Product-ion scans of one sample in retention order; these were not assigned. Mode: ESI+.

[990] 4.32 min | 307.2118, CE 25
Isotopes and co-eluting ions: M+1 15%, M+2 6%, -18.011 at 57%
65.091: 2
77.880: 2
137.009: 6
152.122: 2
153.003: 30
155.019: 18
155.975: 2
171.014: 100
172.014: 8
202.078: 6
221.102: 19
222.104: 3
223.118: 11
239.113: 38
240.115: 5
289.201: 16
290.202: 2
307.212: 36

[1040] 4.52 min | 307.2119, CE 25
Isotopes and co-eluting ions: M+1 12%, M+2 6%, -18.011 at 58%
79.057: 2
117.929: 2
137.008: 3
141.142: 2
153.003: 31
154.003: 2
155.019: 17
171.014: 100
172.014: 8
202.078: 7
221.102: 20
222.103: 2
223.118: 10
239.113: 40
240.113: 5
289.201: 18
290.204: 5
307.212: 40

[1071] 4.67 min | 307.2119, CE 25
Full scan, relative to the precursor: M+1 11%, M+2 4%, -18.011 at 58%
63.927: 1
90.069: 1
153.003: 2
155.019: 16
156.019: 2
171.014: 100
172.014: 10
202.078: 4
223.118: 7
239.113: 41
240.114: 6
249.089: 2
275.201: 2
296.141: 1
307.212: 43

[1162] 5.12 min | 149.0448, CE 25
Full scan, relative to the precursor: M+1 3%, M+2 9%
65.039: 61
70.942: 27
71.929: 41
91.038: 27
91.057: 30
97.008: 40
107.951: 68
121.028: 100
121.039: 44
121.101: 31
125.961: 63
130.966: 76
149.045: 78

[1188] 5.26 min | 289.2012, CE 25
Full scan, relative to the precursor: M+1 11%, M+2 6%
64.941: 34
115.961: 31
121.927: 28
121.999: 28
126.998: 35
139.006: 31
144.996: 31
150.939: 32
202.078: 100
208.233: 30
227.201: 38
264.958: 32
280.289: 30

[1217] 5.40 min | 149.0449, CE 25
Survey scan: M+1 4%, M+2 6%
65.039: 58
90.948: 34
91.057: 35
97.008: 50
100.886: 26
104.122: 32
105.034: 29
107.951: 54
109.088: 28
121.028: 81
121.040: 44
125.961: 54
130.966: 33
131.049: 39
133.038: 28
149.044: 100

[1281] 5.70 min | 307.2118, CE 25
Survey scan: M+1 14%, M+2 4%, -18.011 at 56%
67.973: 2
109.997: 2
124.918: 2
137.008: 5
149.950: 2
153.003: 32
154.003: 2
155.019: 19
171.014: 100
172.013: 8
202.078: 6
221.102: 23
223.118: 11
239.113: 37
240.114: 5
289.201: 20
290.204: 4
307.212: 43

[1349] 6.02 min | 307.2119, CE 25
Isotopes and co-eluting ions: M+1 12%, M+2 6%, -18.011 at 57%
61.908: 2
114.862: 2
137.008: 3
153.003: 31
155.019: 20
171.014: 100
172.014: 7
202.078: 7
221.102: 20
223.118: 11
239.113: 34
240.115: 3
247.908: 3
289.202: 17
290.204: 3
307.212: 45

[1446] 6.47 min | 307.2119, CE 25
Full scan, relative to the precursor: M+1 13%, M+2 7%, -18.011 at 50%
77.079: 2
108.040: 1
130.086: 2
153.004: 2
155.019: 16
156.019: 2
171.014: 100
172.013: 4
202.078: 5
223.118: 9
229.777: 1
239.113: 45
240.114: 6
259.325: 1
289.202: 2
307.212: 46

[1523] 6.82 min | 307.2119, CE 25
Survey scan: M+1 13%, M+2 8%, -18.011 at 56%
137.009: 4
144.095: 2
150.939: 3
150.946: 3
153.003: 31
154.002: 3
155.019: 20
171.014: 100
172.014: 9
202.078: 7
221.102: 20
223.118: 9
231.887: 2
239.113: 40
240.114: 5
289.201: 18
290.203: 4
307.212: 43

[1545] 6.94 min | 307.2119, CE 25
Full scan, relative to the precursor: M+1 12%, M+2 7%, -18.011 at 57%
123.890: 2
137.009: 6
150.937: 3
153.003: 32
154.003: 3
155.019: 21
171.014: 100
172.013: 8
202.078: 7
221.102: 20
222.104: 3
223.118: 11
239.113: 31
240.115: 4
256.300: 2
289.121: 3
289.201: 13
307.212: 37

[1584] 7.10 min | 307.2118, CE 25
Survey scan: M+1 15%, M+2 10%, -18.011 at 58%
137.008: 3
150.904: 3
150.917: 2
150.935: 3
150.942: 3
150.954: 3
153.003: 31
155.019: 20
171.014: 100
172.013: 11
202.078: 6
221.102: 19
223.118: 13
239.113: 41
240.114: 6
289.201: 14
290.202: 3
307.212: 40

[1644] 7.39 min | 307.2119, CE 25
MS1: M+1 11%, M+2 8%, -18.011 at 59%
137.008: 6
150.928: 4
150.935: 3
150.941: 3
153.003: 30
155.019: 19
171.014: 100
172.013: 8
173.018: 3
202.078: 7
221.102: 21
223.118: 10
239.113: 39
240.114: 4
282.817: 2
289.201: 15
290.202: 5
307.212: 36

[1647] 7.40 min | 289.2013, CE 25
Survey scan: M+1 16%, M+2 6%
84.081: 39
128.071: 82
134.170: 27
155.018: 31
168.127: 30
171.014: 56
202.078: 100
204.233: 28
211.136: 27
246.227: 28

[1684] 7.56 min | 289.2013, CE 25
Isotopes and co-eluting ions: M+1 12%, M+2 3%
72.947: 31
84.081: 69
128.071: 76
130.086: 29
150.925: 35
150.938: 29
171.014: 46
202.078: 100

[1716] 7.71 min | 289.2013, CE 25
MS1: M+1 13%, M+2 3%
58.053: 28
67.903: 31
80.928: 31
84.081: 56
92.035: 29
128.071: 78
171.014: 66
198.805: 29
202.078: 100
227.201: 36
277.832: 31

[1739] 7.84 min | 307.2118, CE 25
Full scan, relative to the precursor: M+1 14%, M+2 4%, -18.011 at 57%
64.054: 2
137.009: 5
150.934: 2
153.003: 28
155.019: 17
163.039: 2
171.014: 100
172.013: 6
202.078: 7
205.108: 2
221.102: 24
223.118: 11
239.113: 39
240.114: 4
289.121: 3
289.201: 18
290.204: 4
307.212: 52

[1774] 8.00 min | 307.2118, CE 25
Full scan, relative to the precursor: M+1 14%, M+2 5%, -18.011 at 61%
84.081: 3
137.009: 4
141.823: 2
153.003: 27
154.003: 3
155.019: 20
171.014: 100
172.013: 9
202.078: 8
218.001: 2
221.103: 22
222.102: 3
223.118: 11
239.113: 39
240.114: 7
289.201: 19
290.204: 3
307.212: 44

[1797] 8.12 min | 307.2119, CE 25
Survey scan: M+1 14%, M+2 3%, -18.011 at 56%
137.008: 4
153.003: 30
155.019: 17
168.192: 3
171.014: 100
172.013: 5
190.770: 3
202.078: 8
221.102: 19
222.103: 3
223.118: 12
239.113: 42
240.114: 7
289.201: 19
290.202: 3
307.212: 49

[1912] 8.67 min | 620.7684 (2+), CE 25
126.055: 31
132.127: 19
138.055: 23
144.750: 17
149.290: 19
157.020: 23
168.065: 22
173.543: 47
173.551: 19
186.076: 56
188.105: 26
202.078: 81
204.087: 100
289.887: 22
310.660: 23
346.531: 32
417.822: 25
457.485: 24

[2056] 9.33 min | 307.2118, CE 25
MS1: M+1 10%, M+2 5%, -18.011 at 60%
63.065: 3
153.003: 33
155.019: 16
171.014: 100
172.013: 6
176.099: 3
202.078: 12
221.102: 24
221.741: 4
223.118: 8
239.113: 44
240.116: 4
259.208: 4
261.758: 3
279.802: 4
289.201: 20
307.212: 54

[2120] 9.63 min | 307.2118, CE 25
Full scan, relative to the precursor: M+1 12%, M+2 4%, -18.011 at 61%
76.937: 3
137.008: 7
150.930: 4
150.937: 7
153.003: 34
155.019: 21
156.018: 4
171.014: 100
172.014: 11
202.078: 11
221.103: 22
223.118: 14
239.113: 40
240.114: 4
251.009: 3
289.201: 18
307.212: 45

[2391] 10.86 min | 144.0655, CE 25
51.971: 36
55.054: 60
64.927: 39
81.966: 34
91.054: 53
100.076: 65
100.980: 37
101.060: 76
105.954: 34
111.044: 78
112.002: 31
114.971: 99
118.065: 100
121.163: 30
123.964: 72

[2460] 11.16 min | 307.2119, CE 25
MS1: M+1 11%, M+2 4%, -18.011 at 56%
88.880: 7
119.094: 6
150.940: 7
153.003: 29
155.019: 21
171.014: 100
172.014: 7
174.129: 6
186.081: 6
202.078: 21
221.102: 27
223.118: 7
239.113: 39
246.130: 8
250.212: 9
273.888: 7
289.202: 17
307.212: 40

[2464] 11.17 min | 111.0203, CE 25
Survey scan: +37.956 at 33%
55.934: 2
57.935: 1
68.993: 1
69.045: 2
72.937: 10
77.999: 30
78.999: 3
87.004: 100
88.004: 67
90.948: 15
96.009: 7
97.010: 16
98.961: 2
99.948: 2
108.958: 6

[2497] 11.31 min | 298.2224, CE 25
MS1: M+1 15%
89.060: 47
120.103: 30
133.086: 61
189.187: 29
202.078: 100
253.165: 98

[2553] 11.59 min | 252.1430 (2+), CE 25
81.070: 18
85.028: 52
93.070: 18
95.086: 11
144.102: 17
148.596: 10
161.604: 44
162.106: 10
162.112: 18
169.620: 12
173.548: 12
182.628: 100
183.130: 43
202.078: 24
252.144: 12
284.187: 12
338.233: 21
339.237: 10

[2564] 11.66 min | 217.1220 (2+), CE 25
81.070: 17
85.028: 93
86.990: 42
105.000: 33
109.065: 19
109.101: 11
135.589: 7
144.102: 8
153.936: 10
162.112: 57
173.547: 12
202.078: 11
244.155: 10
256.154: 13
258.171: 14
270.170: 23
312.217: 100
313.220: 25

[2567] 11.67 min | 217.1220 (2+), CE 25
81.070: 14
85.028: 93
86.990: 38
105.000: 28
109.065: 13
109.101: 11
144.102: 8
153.937: 16
162.112: 64
173.545: 12
202.078: 11
244.154: 9
253.144: 7
256.154: 13
258.170: 12
270.170: 19
312.217: 100
313.220: 19

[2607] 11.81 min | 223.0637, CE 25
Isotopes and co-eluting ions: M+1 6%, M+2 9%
57.978: 9
58.070: 10
113.964: 100
130.065: 11
131.974: 64
132.959: 25
138.054: 13
141.958: 33
149.023: 16
155.975: 56
156.982: 20
158.060: 12
159.969: 80
177.956: 32
186.115: 9
200.972: 55
202.078: 28
223.064: 48

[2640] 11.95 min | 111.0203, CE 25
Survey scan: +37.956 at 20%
57.935: 3
72.937: 10
77.999: 30
78.999: 3
87.004: 100
88.004: 55
90.948: 14
96.009: 5
96.900: 1
97.009: 20
99.948: 2
102.957: 1
108.958: 7

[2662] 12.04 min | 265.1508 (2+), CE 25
84.045: 11
85.028: 23
91.054: 14
105.070: 11
129.066: 12
130.050: 100
141.589: 12
147.076: 10
167.604: 10
173.545: 17
174.612: 14
195.636: 37
196.137: 11
202.078: 25
223.064: 16
225.043: 27
258.170: 8
437.198: 9

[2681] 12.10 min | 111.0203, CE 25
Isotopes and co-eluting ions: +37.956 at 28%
55.935: 2
57.935: 3
72.937: 9
77.999: 30
78.999: 2
87.004: 100
88.004: 53
90.948: 13
96.009: 5
97.010: 14
99.948: 2
102.956: 2
108.958: 8

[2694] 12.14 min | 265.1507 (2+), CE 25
81.070: 19
85.028: 85
93.070: 36
95.086: 19
141.589: 20
144.102: 35
148.596: 19
153.589: 18
162.113: 47
167.604: 22
174.612: 52
175.114: 22
195.636: 100
196.137: 28
202.078: 35
223.063: 20
225.043: 55
364.248: 29

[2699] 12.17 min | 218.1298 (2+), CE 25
85.028: 100
86.990: 43
105.000: 28
114.972: 29
135.926: 31
149.653: 16
153.937: 58
162.113: 23
173.543: 19
176.954: 20
202.078: 44
238.630: 17
246.306: 14
258.170: 30
272.186: 43
314.233: 83
315.236: 26
422.121: 14

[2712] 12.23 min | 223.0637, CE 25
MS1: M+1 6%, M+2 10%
113.964: 100
126.168: 9
131.974: 18
132.959: 17
137.964: 15
138.055: 14
138.972: 8
141.958: 47
149.023: 13
155.975: 35
156.983: 19
159.969: 24
177.956: 22
182.962: 8
200.972: 31
202.078: 22
213.989: 8
223.064: 31

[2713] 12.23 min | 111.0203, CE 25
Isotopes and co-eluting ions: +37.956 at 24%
53.084: 1
69.045: 1
69.070: 2
72.937: 11
77.999: 28
78.999: 3
87.004: 100
88.004: 64
90.948: 17
96.009: 9
97.010: 17
99.014: 2
102.956: 1
108.958: 7

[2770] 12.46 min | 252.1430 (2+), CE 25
79.801: 22
81.070: 29
85.028: 68
88.039: 100
92.395: 22
95.086: 36
97.429: 22
162.113: 31
173.547: 46
191.633: 31
202.078: 76
224.538: 22
252.144: 31
284.692: 26
379.244: 23
416.246: 63
417.249: 41
452.237: 22

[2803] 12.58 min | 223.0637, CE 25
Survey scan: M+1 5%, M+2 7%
110.060: 10
113.964: 100
131.974: 33
132.959: 17
137.964: 13
141.958: 78
149.023: 16
150.939: 16
155.975: 52
156.982: 21
159.946: 10
159.969: 45
177.956: 27
182.961: 11
200.972: 49
202.078: 29
223.064: 29

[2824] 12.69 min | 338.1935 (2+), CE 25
87.044: 32
89.060: 100
99.044: 17
111.044: 15
122.065: 19
132.148: 9
133.086: 63
155.070: 16
166.091: 13
202.078: 25
219.123: 10
226.554: 9
241.136: 17
263.148: 10
299.061: 25
382.097: 11
543.303: 13
576.936: 9

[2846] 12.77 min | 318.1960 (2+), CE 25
80.054: 14
87.044: 8
89.060: 100
102.067: 23
124.081: 12
133.086: 90
155.099: 10
173.543: 40
173.552: 14
177.112: 31
202.078: 23
259.997: 8
289.472: 8
333.556: 8
459.282: 8
464.422: 7
515.376: 9
528.734: 8

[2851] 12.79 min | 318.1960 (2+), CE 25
80.054: 11
89.060: 100
102.068: 21
112.105: 8
124.081: 9
126.084: 8
129.272: 9
133.086: 88
173.547: 12
177.112: 30
199.125: 10
202.078: 26
204.172: 9
211.617: 9
229.580: 9
241.097: 10
306.604: 9
413.533: 9

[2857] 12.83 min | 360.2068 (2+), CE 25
87.044: 33
89.060: 100
99.044: 27
111.044: 23
122.065: 26
125.060: 9
131.070: 11
133.086: 69
144.078: 12
155.070: 18
173.545: 11
177.112: 21
199.096: 11
202.078: 20
219.123: 13
241.135: 8
499.275: 10
543.300: 9

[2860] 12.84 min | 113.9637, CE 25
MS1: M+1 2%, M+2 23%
61.010: 2
62.990: 2
67.054: 2
68.050: 5
69.070: 5
71.029: 2
72.937: 2
73.047: 25
79.021: 5
79.054: 3
81.000: 3
86.060: 4
88.071: 2
90.001: 3
90.948: 5
91.057: 100
96.008: 2
96.081: 5

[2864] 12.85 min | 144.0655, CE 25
55.054: 56
66.928: 27
72.081: 32
91.054: 62
100.076: 60
101.060: 45
111.044: 26
114.911: 28
118.065: 95
123.964: 100
128.042: 28
131.159: 27

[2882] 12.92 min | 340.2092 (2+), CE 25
80.054: 18
87.044: 8
89.060: 100
94.878: 7
102.067: 23
110.179: 6
124.081: 11
126.217: 6
133.086: 87
136.064: 7
151.750: 8
155.098: 8
173.547: 23
177.112: 36
202.078: 21
340.210: 7
420.488: 8
607.406: 7

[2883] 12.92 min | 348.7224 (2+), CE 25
85.721: 15
89.060: 98
102.068: 20
120.228: 16
123.830: 16
133.086: 100
143.336: 14
150.933: 22
152.595: 13
155.099: 18
177.113: 36
194.027: 16
202.078: 56
307.213: 44
340.210: 42
617.978: 16
625.682: 15

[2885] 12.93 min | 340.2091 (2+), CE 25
80.054: 12
89.060: 100
90.063: 9
102.067: 17
103.063: 8
124.081: 13
133.086: 85
152.168: 7
153.644: 8
154.243: 8
164.105: 8
167.407: 8
173.547: 11
177.112: 40
202.078: 23
249.361: 7
258.602: 8
481.544: 8

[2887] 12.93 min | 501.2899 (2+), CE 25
111.044: 21
124.309: 16
133.086: 100
150.002: 15
153.925: 16
173.543: 34
173.550: 22
177.112: 40
195.122: 33
202.078: 61
232.434: 21
299.827: 21
327.201: 27
331.176: 30
354.003: 20
494.859: 25
501.292: 80
781.437: 27

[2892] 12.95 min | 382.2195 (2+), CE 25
87.044: 18
89.060: 75
99.044: 20
111.044: 15
122.065: 22
133.086: 100
150.936: 13
155.070: 16
173.081: 11
175.096: 10
177.112: 41
202.078: 27
219.123: 26
241.136: 18
263.149: 11
271.153: 12
285.161: 11
382.220: 11

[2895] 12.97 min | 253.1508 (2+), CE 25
69.070: 25
85.028: 55
88.039: 100
136.578: 25
155.604: 39
162.112: 64
171.120: 45
173.549: 18
202.078: 44
208.627: 29
246.133: 18
274.165: 37
302.197: 19
310.842: 17
316.212: 37
384.275: 22
418.263: 92
419.265: 30

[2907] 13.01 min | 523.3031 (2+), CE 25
133.086: 100
155.070: 12
177.112: 34
195.123: 32
202.078: 29
239.149: 15
243.123: 14
283.176: 13
287.150: 23
331.175: 21
382.222: 11
415.429: 10
499.620: 13
523.305: 68
531.903: 11
597.368: 10
779.890: 10
962.782: 10

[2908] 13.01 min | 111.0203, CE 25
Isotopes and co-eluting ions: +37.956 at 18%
57.935: 2
69.045: 2
72.937: 9
77.999: 29
87.004: 100
88.004: 47
90.948: 16
95.076: 2
96.009: 4
96.081: 1
97.009: 15
99.948: 3
108.958: 7

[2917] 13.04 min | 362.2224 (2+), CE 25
84.794: 7
89.060: 100
102.067: 24
133.086: 64
155.099: 14
173.546: 15
177.112: 41
199.125: 9
200.682: 7
202.078: 22
285.621: 8
321.027: 7
326.877: 7
333.143: 9
420.042: 7
473.608: 7
605.516: 7
690.169: 7

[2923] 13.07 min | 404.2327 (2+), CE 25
87.044: 21
89.060: 68
99.044: 18
111.044: 14
122.065: 15
133.086: 100
155.070: 23
166.091: 12
173.541: 17
173.549: 16
177.112: 18
202.078: 27
219.123: 22
241.136: 16
263.149: 22
283.175: 12
285.163: 14
404.234: 13

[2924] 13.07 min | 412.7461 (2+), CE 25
89.060: 61
111.044: 20
122.027: 32
129.055: 20
133.086: 100
155.071: 19
166.091: 27
173.547: 28
177.112: 20
202.078: 49
219.123: 21
241.136: 25
274.121: 45
283.126: 20
285.163: 26
404.233: 60
404.736: 26
583.253: 35

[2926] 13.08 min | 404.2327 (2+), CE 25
87.044: 34
89.060: 100
99.044: 19
111.044: 20
129.055: 18
133.086: 96
149.023: 20
155.070: 21
173.548: 76
177.112: 44
179.867: 16
197.110: 20
202.078: 46
219.123: 18
241.135: 18
263.150: 29
376.076: 17
495.669: 19

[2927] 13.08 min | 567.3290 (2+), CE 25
133.086: 100
150.938: 10
155.070: 13
177.112: 33
195.123: 16
199.096: 13
202.078: 17
239.149: 15
243.123: 12
283.175: 16
287.150: 16
327.201: 15
331.176: 17
371.228: 9
545.316: 11
567.331: 64
913.519: 9
1090.651: 17

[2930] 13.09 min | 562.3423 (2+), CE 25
133.086: 94
173.547: 27
177.112: 26
183.166: 15
192.554: 17
195.123: 26
202.078: 40
239.150: 20
268.840: 16
287.148: 23
435.135: 19
545.319: 100
545.819: 43
553.831: 78
554.335: 63
554.832: 33
950.646: 16
1077.953: 17

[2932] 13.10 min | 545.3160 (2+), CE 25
133.086: 100
137.060: 9
155.070: 14
173.543: 8
177.112: 43
178.115: 9
195.122: 10
199.097: 9
202.078: 16
239.149: 21
243.123: 15
283.175: 18
287.149: 18
327.202: 13
331.175: 14
371.228: 11
375.205: 9
545.318: 56

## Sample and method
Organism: Homo sapiens
MS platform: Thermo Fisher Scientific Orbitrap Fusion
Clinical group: maternal vitamin D deficient (25-D <20 ng/mL)
Material: infant stool
Extract: methanol
This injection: vitamin d status: Low; chromatography: Reversed phase; Phenomenex Luna C18 (100 mm x 1 mm, 3-micron, 100 angstrom Pore); sample source: Infant Stool MS Ionization
Title: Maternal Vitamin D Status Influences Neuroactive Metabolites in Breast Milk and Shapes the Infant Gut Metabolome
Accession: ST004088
